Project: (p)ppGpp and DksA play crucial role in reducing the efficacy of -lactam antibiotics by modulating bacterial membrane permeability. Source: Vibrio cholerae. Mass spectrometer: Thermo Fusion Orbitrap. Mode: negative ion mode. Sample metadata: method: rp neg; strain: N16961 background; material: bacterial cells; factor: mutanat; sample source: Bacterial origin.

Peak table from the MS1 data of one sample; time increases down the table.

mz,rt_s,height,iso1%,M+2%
200.9975,467,8.5e3,-,-
290.9711,467,4.9e3,-,-
566.9033,467,4.8e3,-,-
330.8994,467,4.3e3,-,-
514.3249,469,2.8e4,-,-
347.1350,469,6.6e3,-,-
187.9344,469,6.2e3,-,-
229.9373,469,4.3e3,-,-
180.9917,469,3.8e3,-,-
252.9942,469,3.6e3,-,-
90.9954,471,9.5e3,-,-
242.9898,471,8.3e3,-,-
205.0294,471,6.6e3,-,-
150.9990,471,4.6e3,-,-
127.0011,471,4.1e3,-,-
157.0869,472,1.3e4,-,-
175.9594,472,1.2e4,-,-
360.9757,472,1.1e4,-,-
480.8864,472,7.5e3,-,-
667.8589,472,6.7e3,-,-
265.0105,472,5.7e3,-,-
417.8998,472,5.6e3,-,-
598.8543,472,5.3e3,-,-
90.9934,474,1.6e4,-,-
91.0120,474,1.4e4,-,-
127.0763,474,1.0e4,-,-
91.2348,474,6.4e3,-,-
90.7729,474,5.3e3,-,-
198.9316,474,5.0e3,-,-
321.9045,474,4.9e3,-,-
199.0000,476,1.6e4,-,-
168.0302,476,1.2e4,-,-
196.9843,476,9.9e3,-,-
656.8856,476,4.5e3,-,-
352.8539,476,4.1e3,-,-
223.0200,478,2.0e4,-,-
292.0064,478,1.1e4,-,-
267.0099,478,6.6e3,-,-
299.0162,478,5.7e3,-,-
234.9119,478,5.2e3,-,-
357.9946,478,3.8e3,-,-
269.1033,480,2.4e4,-,-
191.0137,480,1.1e4,-,-
169.0081,480,6.4e3,-,-
224.9992,481,8.1e3,-,-
272.9969,481,4.8e3,-,-
369.9024,481,4.2e3,-,-
536.8844,481,4.1e3,-,-
211.0000,483,2.5e4,-,-
216.9930,483,1.4e4,-,-
285.0006,483,8.5e3,-,-
530.8666,483,7.9e3,-,-
389.8924,483,4.9e3,-,-
186.9823,483,4.2e3,-,-
286.9963,485,2.3e4,-,-
208.9366,485,1.6e4,-,-
236.9793,485,1.6e4,-,-
152.9968,485,1.4e4,-,-
173.0031,485,1.1e4,-,-
289.0120,485,1.1e4,-,-
424.9116,485,5.8e3,-,-
221.0043,487,1.3e4,-,-
548.2003,487,1.1e4,-,-
400.9095,487,9.5e3,-,-
243.9470,487,7.6e3,-,-
316.8748,487,6.7e3,-,-
159.1025,487,6.3e3,-,-
207.8368,487,5.3e3,-,-
316.0063,487,4.4e3,-,-
461.8815,487,4.3e3,-,-
183.0049,488,1.8e4,-,-
153.0556,488,1.5e4,-,-
213.0156,488,7.6e3,-,-
154.9327,488,6.0e3,-,-
224.9793,488,5.9e3,-,-
667.8591,488,5.9e3,-,-
260.9804,488,5.5e3,-,-
302.8993,488,5.5e3,-,-
294.9822,490,2.2e4,-,-
90.9927,490,1.6e4,-,-
230.9860,490,1.5e4,-,-
154.9924,490,9.1e3,-,-
227.9668,490,6.1e3,-,-
361.9695,490,6.0e3,-,-
382.9977,490,5.9e3,-,-
271.0213,490,5.8e3,-,-
237.0156,490,5.4e3,-,-
164.9968,490,4.8e3,-,-
291.9864,492,1.1e4,-,-
257.0055,492,1.0e4,-,-
237.0357,492,9.3e3,-,-
370.8867,492,6.8e3,-,-
329.0068,492,6.1e3,-,-
176.9602,492,4.7e3,-,-
160.9760,494,1.6e4,-,-
282.9410,494,1.0e4,-,-
317.0069,494,1.0e4,-,-
193.0506,494,9.1e3,-,-
453.8675,494,7.8e3,-,-
381.8682,494,7.0e3,-,-
